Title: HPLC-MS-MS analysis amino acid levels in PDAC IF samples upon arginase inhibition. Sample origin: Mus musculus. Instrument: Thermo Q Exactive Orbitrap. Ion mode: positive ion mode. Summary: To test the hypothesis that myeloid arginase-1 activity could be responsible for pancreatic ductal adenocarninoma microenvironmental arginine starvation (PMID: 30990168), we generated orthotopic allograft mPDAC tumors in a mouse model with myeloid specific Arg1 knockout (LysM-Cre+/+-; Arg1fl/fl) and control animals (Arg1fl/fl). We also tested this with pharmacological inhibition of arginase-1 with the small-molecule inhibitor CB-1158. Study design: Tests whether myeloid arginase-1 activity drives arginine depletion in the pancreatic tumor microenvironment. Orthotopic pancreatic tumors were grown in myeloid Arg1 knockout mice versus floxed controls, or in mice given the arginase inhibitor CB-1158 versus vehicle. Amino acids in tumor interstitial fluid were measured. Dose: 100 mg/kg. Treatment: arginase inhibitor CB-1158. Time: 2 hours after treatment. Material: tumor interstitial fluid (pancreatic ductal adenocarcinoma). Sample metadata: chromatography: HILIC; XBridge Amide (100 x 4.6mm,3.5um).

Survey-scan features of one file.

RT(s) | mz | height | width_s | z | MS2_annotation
553 | 336.889 | 1.4e6 | 9 | 1 |
553 | 238.913 | 1.3e6 | 10 | - |
553 | 220.901 | 1.3e6 | 10 | - |
553 | 264.927 | 9.9e5 | 10 | - |
553 | 308.849 | 9.7e5 | 10 | - |
555 | 136.940 | 1.8e8 | 10 | 1 |
555 | 79.990 | 1.7e7 | 12 | 1 |
555 | 140.936 | 9.4e5 | 13 | - |
556 | 414.896 | 1.3e7 | 9 | 1 |
556 | 105.042 | 3.8e6 | 4 | - |
556 | 274.909 | 2.0e6 | 9 | - |
556 | 356.855 | 1.1e6 | 7 | - |
558 | 316.920 | 4.7e7 | 9 | 1 |
558 | 104.992 | 1.3e7 | 4 | - |
558 | 64.016 | 1.2e7 | 6 | - |
558 | 496.899 | 5.5e6 | 6 | 1 |
558 | 160.901 | 5.1e6 | 9 | - |
558 | 340.881 | 1.6e6 | 7 | - |
558 | 302.904 | 1.3e6 | 9 | - |
559 | 218.943 | 7.7e7 | 9 | 1 |
559 | 300.946 | 5.9e7 | 10 | 1 |
559 | 398.922 | 1.9e7 | 7 | 1 |
559 | 480.925 | 9.2e6 | 7 | 1 |
559 | 258.935 | 2.1e6 | 9 | 1 |
559 | 324.907 | 1.6e6 | 9 | - |
559 | 286.930 | 1.5e6 | 11 | - |
559 | 78.956 | 1.1e6 | 10 | - |
561 | 104.992 | 7.8e7 | 4 | - |
561 | 120.966 | 5.1e7 | 16 | 1 |
561 | 64.016 | 2.9e7 | 4 | - |
561 | 382.948 | 2.6e7 | 11 | 1 |
561 | 105.042 | 1.5e7 | 6 | - |
561 | 464.951 | 1.3e7 | 11 | 1 |
561 | 144.927 | 3.7e6 | 11 | - |
561 | 150.977 | 2.6e6 | 14 | - |
561 | 242.961 | 2.4e6 | 14 | - |
561 | 161.993 | 1.6e6 | 14 | - |
561 | 180.987 | 8.9e5 | 16 | - |
563 | 260.928 | 8.1e5 | 18 | - |
565 | 202.969 | 8.2e7 | 18 | 1 |
565 | 270.956 | 2.5e6 | 15 | 1 |
565 | 314.982 | 9.1e5 | 17 | - |
565 | 352.959 | 8.3e5 | 17 | - |
566 | 284.972 | 1.0e8 | 23 | 1 |
566 | 366.975 | 4.6e7 | 21 | 1 |
566 | 448.978 | 2.6e7 | 21 | 1 |
566 | 104.988 | 1.0e6 | 7 | - |
568 | 64.016 | 6.1e7 | 10 | - |
569 | 135.003 | 5.3e6 | 16 | 1 |
572 | 172.980 | 1.7e6 | 44 | - |
572 | 90.977 | 1.3e6 | 45 | - |
572 | 104.996 | 1.2e6 | 41 | - |
573 | 186.986 | 1.9e6 | 21 | - |
573 | 104.988 | 1.4e6 | 13 | - |
573 | 269.012 | 1.3e6 | 34 | - |
573 | 186.983 | 8.1e5 | 21 | - |
577 | 64.016 | 6.2e7 | 13 | 1 |
579 | 186.995 | 2.7e8 | 47 | 1 |
579 | 268.998 | 2.6e8 | 41 | 1 |
579 | 351.001 | 1.1e8 | 41 | 1 |
579 | 433.004 | 6.5e7 | 39 | 1 |
579 | 105.042 | 2.6e7 | 25 | 1 |
579 | 254.982 | 5.3e6 | 40 | - |
579 | 135.003 | 4.6e6 | 16 | - |
579 | 228.022 | 3.6e6 | 44 | 1 |
579 | 165.013 | 2.6e6 | 52 | - |
579 | 299.008 | 1.7e6 | 40 | 1 |
579 | 336.985 | 1.5e6 | 38 | - |
579 | 418.988 | 1.2e6 | 37 | - |
579 | 217.005 | 1.2e6 | 48 | 1 |
579 | 326.956 | 8.2e5 | 49 | - |
580 | 104.992 | 2.0e8 | 21 | 1 |
580 | 147.022 | 1.7e6 | 51 | - |
584 | 268.986 | 2.3e6 | 42 | - |
584 | 186.987 | 2.2e6 | 41 | - |
584 | 186.988 | 2.0e6 | 24 | - |
586 | 64.016 | 6.3e7 | 11 | - |
586 | 146.019 | 4.0e7 | 51 | - |
587 | 105.995 | 4.3e6 | 27 | - |
587 | 187.004 | 1.6e6 | 39 | - |
589 | 244.954 | 1.7e6 | 52 | 1 |
592 | 187.002 | 1.3e6 | 34 | - |
592 | 104.996 | 1.1e6 | 34 | - |
593 | 64.016 | 5.7e7 | 14 | - |
593 | 79.990 | 2.7e6 | 36 | - |
593 | 82.026 | 9.5e5 | 56 | - |
594 | 135.003 | 4.5e6 | 15 | - |
594 | 186.992 | 4.4e6 | 20 | - |
597 | 187.004 | 1.5e6 | 18 | - |
597 | 62.982 | 1.1e6 | 17 | - |
600 | 456.965 | 1.8e6 | 34 | 1 |
603 | 64.016 | 4.6e7 | 6 | - |
603 | 62.982 | 1.5e6 | 6 | - |
604 | 105.042 | 2.0e7 | 13 | - |
604 | 226.987 | 1.0e7 | 35 | - |
604 | 292.959 | 8.4e6 | 35 | - |
604 | 374.962 | 4.2e6 | 38 | - |
604 | 207.972 | 1.6e6 | 37 | - |
604 | 289.975 | 8.1e5 | 31 | - |
606 | 64.016 | 4.7e7 | 14 | - |
609 | 135.003 | 3.3e6 | 10 | - |
613 | 185.990 | 2.3e6 | 39 | - |
613 | 308.933 | 1.6e6 | 36 | - |
613 | 270.977 | 1.0e6 | 35 | - |
614 | 128.953 | 1.7e7 | 31 | 1 |
614 | 62.982 | 2.2e6 | 20 | - |
614 | 164.008 | 2.1e6 | 42 | - |
614 | 164.930 | 1.3e6 | 46 | - |
614 | 106.971 | 1.1e6 | 29 | - |
614 | 392.042 | 8.9e5 | 14 | 1 |
616 | 83.060 | 3.7e6 | 23 | - |
616 | 310.040 | 1.7e6 | 17 | 1 |
616 | 142.948 | 1.4e6 | 36 | - |
616 | 250.949 | 1.2e6 | 17 | - |
617 | 228.037 | 2.4e6 | 20 | 1 |
617 | 288.058 | 1.3e6 | 19 | 1 |
619 | 144.927 | 3.9e6 | 23 | - |
622 | 78.956 | 1.2e6 | 31 | - |
623 | 206.055 | 1.1e7 | 37 | 1 |
623 | 104.107 | 2.5e6 | 61 | - |
623 | 90.055 | 1.9e6 | 10 | 1 |
624 | 112.087 | 1.2e7 | 15 | 1 | C5H9N3 [M+H]+
624 | 142.026 | 4.7e6 | 61 | 1 |
626 | 126.102 | 2.0e6 | 12 | 1 |
626 | 118.086 | 1.9e6 | 93 | - | C5H12NO2+
627 | 114.066 | 1.8e6 | 39 | - |
635 | 90.055 | 1.9e6 | 27 | - |
636 | 222.029 | 2.2e6 | 60 | 1 |
642 | 64.016 | 2.7e6 | 6 | - |
645 | 184.073 | 2.5e7 | 65 | 1 | C5H15NO4P+
661 | 83.060 | 3.1e6 | 14 | - |
674 | 83.060 | 3.0e6 | 6 | - |
682 | 83.060 | 3.1e6 | 5 | - |
688 | 203.150 | 1.3e7 | 15 | 1 |
690 | 116.071 | 5.2e6 | 11 | - | C5H10NO2+
690 | 83.060 | 3.6e6 | 17 | - |
690 | 90.055 | 1.8e6 | 8 | - |
690 | 115.087 | 1.2e6 | 8 | - |
691 | 114.066 | 1.7e6 | 37 | - |
691 | 81.045 | 8.3e5 | 13 | - |
693 | 75.076 | 3.2e6 | 9 | - |
694 | 83.060 | 3.7e6 | 22 | - |
697 | 83.060 | 3.7e6 | 7 | - |
697 | 178.064 | 8.2e5 | 28 | - |
699 | 140.108 | 1.8e8 | 31 | 1 |
699 | 133.097 | 1.5e7 | 31 | 1 |
699 | 139.105 | 6.4e6 | 31 | - |
699 | 116.070 | 6.0e6 | 34 | - | C5H10NO2+
699 | 75.076 | 4.3e6 | 6 | - |
699 | 139.111 | 1.7e6 | 34 | 1 |
699 | 114.066 | 1.7e6 | 10 | - |
699 | 115.086 | 1.7e6 | 35 | 1 |
699 | 189.134 | 8.4e5 | 26 | 1 |
701 | 121.081 | 2.3e6 | 24 | - |
703 | 122.084 | 6.6e7 | 31 | 1 |
703 | 122.097 | 2.4e7 | 38 | - |
703 | 246.181 | 4.5e6 | 23 | 1 |
703 | 140.102 | 1.4e6 | 19 | - |
703 | 279.208 | 1.2e6 | 22 | - |
703 | 191.139 | 1.1e6 | 23 | 1 |
706 | 75.076 | 4.0e6 | 10 | - |
710 | 118.086 | 1.8e6 | 15 | - |
713 | 148.116 | 2.0e6 | 10 | 1 |
715 | 90.055 | 1.8e6 | 22 | - |
718 | 147.113 | 3.2e7 | 30 | - |
718 | 155.127 | 1.3e7 | 28 | - |
718 | 130.086 | 9.2e6 | 28 | 1 | C6H12NO2+
718 | 75.076 | 3.2e6 | 27 | - |
718 | 137.103 | 2.0e6 | 24 | 1 |
718 | 357.249 | 1.8e6 | 24 | - |
724 | 185.127 | 3.6e7 | 31 | - |
724 | 189.159 | 1.8e7 | 25 | 1 |
724 | 161.128 | 4.3e6 | 25 | 1 |
724 | 184.124 | 1.7e6 | 30 | - |
724 | 175.119 | 1.3e6 | 31 | 1 | Arginine, C6H14N4O2 [M+H]+
733 | 83.060 | 3.0e6 | 24 | - |
751 | 83.060 | 2.9e6 | 12 | - |
752 | 90.055 | 1.6e6 | 36 | - |
758 | 118.086 | 1.6e6 | 9 | - |
764 | 175.144 | 8.7e5 | 29 | 1 |
767 | 83.060 | 3.4e6 | 20 | - |
767 | 90.055 | 1.6e6 | 37 | - |
781 | 157.170 | 2.4e6 | 57 | 1 | 4-Amino-2,2,6,6-tetramethylpyridine, C9H20N2 [M+H]+
812 | 81.045 | 8.9e5 | 29 | - |
819 | 83.060 | 3.8e6 | 6 | - |
821 | 81.045 | 8.9e5 | 40 | - |
833 | 203.223 | 1.1e6 | 34 | 1 | Spermine, C10H26N4 [M+H]+
850 | 90.055 | 1.1e6 | 26 | - |
858 | 83.060 | 4.3e6 | 8 | - |
859 | 81.045 | 9.2e5 | 9 | - |
861 | 104.107 | 2.4e6 | 5 | - |
863 | 162.112 | 2.6e6 | 6 | 1 | C7H16NO3+
863 | 126.022 | 1.4e6 | 6 | - |
863 | 132.077 | 8.6e5 | 6 | - |
864 | 83.060 | 4.6e6 | 28 | - |
889 | 60.045 | 1.4e6 | 92 | - |
